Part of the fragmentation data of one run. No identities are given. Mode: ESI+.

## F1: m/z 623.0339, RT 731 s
strong (>30%): 393.9735 477.9886 540.0086 558.0199 623.0332
medium (5-30%): 331.9530 413.9797 415.9731 455.9872 475.9909

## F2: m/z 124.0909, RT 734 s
strong (>30%): 124.0917
medium (5-30%): 107.0682
weak (<5%): 107.0141 108.0690 121.0965 122.1017

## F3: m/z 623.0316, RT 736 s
strong (>30%): 393.9683 455.9900 477.9867 540.0044 558.0159 623.0317
medium (5-30%): 413.9786 415.9708 475.9900 541.0089

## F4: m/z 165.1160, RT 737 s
strong (>30%): 107.0655 124.0908 125.0937
medium (5-30%): 108.0670 123.0840 133.0668 136.0927 148.0869 149.0889 163.1016

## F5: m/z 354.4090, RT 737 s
strong (>30%): 354.4081
medium (5-30%): 148.0907 230.1411
weak (<5%): 107.0645 114.1305 124.0945 189.1086 213.1131 231.1415 233.1553

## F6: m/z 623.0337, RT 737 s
strong (>30%): 477.9908 540.0064 623.0314
medium (5-30%): 393.9732 413.9753 415.9787 455.9870 475.9922 541.0136 558.0138

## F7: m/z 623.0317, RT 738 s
strong (>30%): 477.9894 540.0069 558.0165 623.0322
medium (5-30%): 393.9676 413.9785 415.9721 455.9907 475.9946 541.0106

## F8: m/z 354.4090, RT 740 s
strong (>30%): 354.4074
medium (5-30%): 148.0919 230.1398 231.1447
weak (<5%): 114.1295 128.1106 172.0898 185.1023 254.1354 285.1798

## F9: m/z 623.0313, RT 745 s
strong (>30%): 477.9882 540.0054 558.0175 623.0334
medium (5-30%): 393.9722 413.9753 415.9730 455.9873 475.9908 541.0108

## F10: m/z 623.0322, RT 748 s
strong (>30%): 477.9879 540.0059 558.0167 623.0319
medium (5-30%): 393.9698 413.9758 415.9723 455.9861 475.9925 541.0088

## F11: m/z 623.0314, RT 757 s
strong (>30%): 477.9893 540.0073 558.0176 623.0336
medium (5-30%): 331.9529 393.9714 413.9769 415.9721 455.9877 475.9953

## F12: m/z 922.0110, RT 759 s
strong (>30%): 922.0126
medium (5-30%): 266.9126 622.0263 646.6753 705.9836 722.7064 779.0109 789.9787 832.6900
weak (<5%): 601.1064

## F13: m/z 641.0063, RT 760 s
strong (>30%): 602.0206 603.0178
medium (5-30%): 250.9403 451.1628 496.2710 546.2025 576.2745 582.0057 583.0275 641.0004

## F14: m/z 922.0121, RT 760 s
strong (>30%): 922.0131
medium (5-30%): 266.9129 481.9722 517.9831 622.0291 640.2094 665.1604 705.9854 792.1264 872.7552

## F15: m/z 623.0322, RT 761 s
strong (>30%): 477.9888 540.0058 558.0159 623.0325
medium (5-30%): 393.9694 413.9771 415.9724 455.9880 475.9924 541.0076

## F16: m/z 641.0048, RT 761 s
strong (>30%): 602.0314
medium (5-30%): 266.9140 517.9955 538.0244 539.9807 562.0117 582.0192 603.0354 622.0299 640.9959

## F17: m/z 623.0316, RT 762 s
strong (>30%): 477.9890 540.0051 558.0157 623.0313
medium (5-30%): 393.9695 413.9766 415.9713 455.9866 475.9929 541.0067

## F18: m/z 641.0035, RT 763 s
strong (>30%): 602.0193
medium (5-30%): 129.1059 214.9120 248.9011 393.9768 562.0202 582.0195 603.0195 622.0302 641.0031

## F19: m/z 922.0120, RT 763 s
strong (>30%): 922.0123
medium (5-30%): 250.9544 266.9036 315.8743 402.7697 622.0298 623.0425 627.9139 705.9844 729.8920

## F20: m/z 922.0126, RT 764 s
strong (>30%): 922.0152
medium (5-30%): 280.8901 302.0314 488.8018 525.3635 622.0231 623.0251 639.0018 677.9761 705.9715

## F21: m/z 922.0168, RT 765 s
strong (>30%): 922.0089
medium (5-30%): 178.9724 622.0284 705.9783 768.5786
weak (<5%): 325.9520 453.8019 662.3137 677.9787 773.9412

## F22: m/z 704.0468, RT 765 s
strong (>30%): 602.0202 644.0099
medium (5-30%): 415.9792 455.9856 603.0269 622.0290 623.0225 645.0089 655.6357 661.3457

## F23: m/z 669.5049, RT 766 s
strong (>30%): 602.0199 622.0249
medium (5-30%): 266.9187 413.9825 454.2544 540.0009 603.0251 623.0389 641.0199 649.4664

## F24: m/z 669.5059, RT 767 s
strong (>30%): 602.0219 622.0303
medium (5-30%): 540.0198 562.0220 597.6492 603.0240 605.2909 623.0317 624.0265 648.9668

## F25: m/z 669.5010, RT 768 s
strong (>30%): 602.0261 622.0313
medium (5-30%): 227.0104 539.9910 603.0237 623.0359 624.0397 638.9785 640.9901 649.0027

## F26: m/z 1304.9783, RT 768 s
strong (>30%): 622.0278 701.9640
medium (5-30%): 681.9357 683.9501 685.9305 702.9644 703.9497 703.9849 704.9686 1304.9736

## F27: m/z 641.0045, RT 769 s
strong (>30%): 602.0206 603.0255
medium (5-30%): 331.9500 356.3253 422.3620 518.0111 540.0101 582.0118 601.9612 622.0348

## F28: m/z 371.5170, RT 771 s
strong (>30%): 155.0064 157.0031 247.9315 265.9426 286.9328 297.9861 309.9485 331.9496 353.9585 355.9535

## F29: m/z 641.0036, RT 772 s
strong (>30%): 602.0194
medium (5-30%): 393.9717 538.0105 540.0093 582.0153 583.0148 603.0237 641.0013
weak (<5%): 520.0067 622.0256

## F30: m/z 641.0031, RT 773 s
strong (>30%): 602.0232
medium (5-30%): 336.9592 517.9956 520.0035 538.0125 582.0136 603.0206 622.0310 623.0363 641.0066

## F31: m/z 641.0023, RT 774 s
strong (>30%): 602.0207
medium (5-30%): 539.9983 582.0125 603.0338 622.0255 640.9949
weak (<5%): 393.9707 455.9913 522.0007

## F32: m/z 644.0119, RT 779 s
strong (>30%): 602.0288 644.0151
medium (5-30%): 268.9364 518.0049 538.0053 540.0002 582.0185 603.0251 604.0398 619.9720

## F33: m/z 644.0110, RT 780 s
strong (>30%): 602.0257 644.0117
medium (5-30%): 455.9977 499.9903 518.0009 562.0169 582.0143 583.0056 603.0307 639.9560

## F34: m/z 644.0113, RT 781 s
strong (>30%): 602.0214 644.0118
medium (5-30%): 311.9442 455.9973 540.0091 562.0088 582.0166 603.0139 619.9576 640.0015

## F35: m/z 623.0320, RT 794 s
strong (>30%): 477.9889 540.0060 558.0167 623.0327
medium (5-30%): 331.9532 393.9700 413.9763 415.9719 455.9874 475.9925

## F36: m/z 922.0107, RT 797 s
strong (>30%): 922.0162
medium (5-30%): 470.9930 621.5500 622.0327 677.9888 752.1561 789.9746

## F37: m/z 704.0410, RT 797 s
strong (>30%): 602.0318 644.0101
medium (5-30%): 393.9525 517.9816 582.0129 622.0341 645.0124 665.9810 685.9677
weak (<5%): 420.8659

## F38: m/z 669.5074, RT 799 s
strong (>30%): 622.0331
medium (5-30%): 313.2002 455.9940 550.4409 602.0225 620.8582 623.0151 623.0450 640.9591 655.9395

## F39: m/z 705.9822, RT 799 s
strong (>30%): 602.0210 644.0116 705.9784
medium (5-30%): 463.8162 540.0153 582.0121 622.0304 643.9495 645.0221 685.9891

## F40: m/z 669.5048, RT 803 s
strong (>30%): 622.0314 623.0406
medium (5-30%): 290.9357 540.0246 581.9412 585.7534 602.0162 603.0045 609.5212 648.4979

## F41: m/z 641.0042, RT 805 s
strong (>30%): 602.0252 641.0047
medium (5-30%): 301.1620 417.9810 455.9870 477.9830 540.0038 582.0182 603.0201 622.0441

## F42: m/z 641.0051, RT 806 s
strong (>30%): 602.0302 603.0229
medium (5-30%): 456.9991 540.0083 562.0023 582.0089 622.0519 640.9996
weak (<5%): 289.0044 605.0363

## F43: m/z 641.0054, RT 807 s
strong (>30%): 602.0240
medium (5-30%): 540.0173 603.0172 604.0255 622.0251 641.0117
weak (<5%): 331.2081 455.9962 477.9904

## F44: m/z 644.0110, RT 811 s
strong (>30%): 602.0201 644.0117
medium (5-30%): 246.0096 333.9470 455.9879 518.0166 582.0095 603.0179 637.9841 641.0015

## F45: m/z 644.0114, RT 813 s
strong (>30%): 602.0262 644.0132
medium (5-30%): 312.0031 393.9611 518.0092 539.9949 582.0168 603.0331 617.9730 641.5433

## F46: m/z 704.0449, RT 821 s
strong (>30%): 602.0222 644.0120
medium (5-30%): 562.0110 582.0219 602.0692 603.0190 617.9637 645.0098 646.0073 685.9875

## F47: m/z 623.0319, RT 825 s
strong (>30%): 477.9880 540.0052 558.0161 623.0309
medium (5-30%): 331.9539 393.9686 413.9757 415.9708 455.9874 475.9925

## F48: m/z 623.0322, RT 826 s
strong (>30%): 477.9882 540.0054 558.0167 623.0317
medium (5-30%): 331.9539 393.9694 413.9757 415.9714 455.9873 475.9906

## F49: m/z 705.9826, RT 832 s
strong (>30%): 602.0219 644.0107 705.9925
medium (5-30%): 173.0227 540.0059 621.9982 622.0385 645.0101 685.9813
weak (<5%): 374.1371

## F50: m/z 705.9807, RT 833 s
strong (>30%): 602.0222 644.0109 705.9786
medium (5-30%): 328.4026 622.0333 645.0170 645.9819 665.9700 677.9705 685.9739

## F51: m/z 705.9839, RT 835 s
strong (>30%): 602.0217 644.0135 705.9906
medium (5-30%): 539.9970 582.0070 603.0272 622.0188 644.0969 645.0164 646.0355

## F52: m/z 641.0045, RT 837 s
strong (>30%): 602.0248
medium (5-30%): 331.2267 393.9223 393.9676 455.9882 539.9994 582.0123 603.0254 637.9708 641.0088

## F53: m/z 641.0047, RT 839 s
strong (>30%): 602.0237
medium (5-30%): 220.9599 394.9634 518.0004 582.0187 603.0294 604.0277 637.9749 641.0101
weak (<5%): 256.9295

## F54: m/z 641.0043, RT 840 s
strong (>30%): 602.0233
medium (5-30%): 455.9840 518.0016 582.0194 603.0240 637.9689 640.9999
weak (<5%): 540.0178 562.0021 622.0345

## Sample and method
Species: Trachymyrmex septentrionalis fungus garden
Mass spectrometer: maXis
Material: fungus garden
Time: day 4
Extract: dichloromethane:methanol 2:1
Treatment: Trichoderma sp. JKS1884
Title: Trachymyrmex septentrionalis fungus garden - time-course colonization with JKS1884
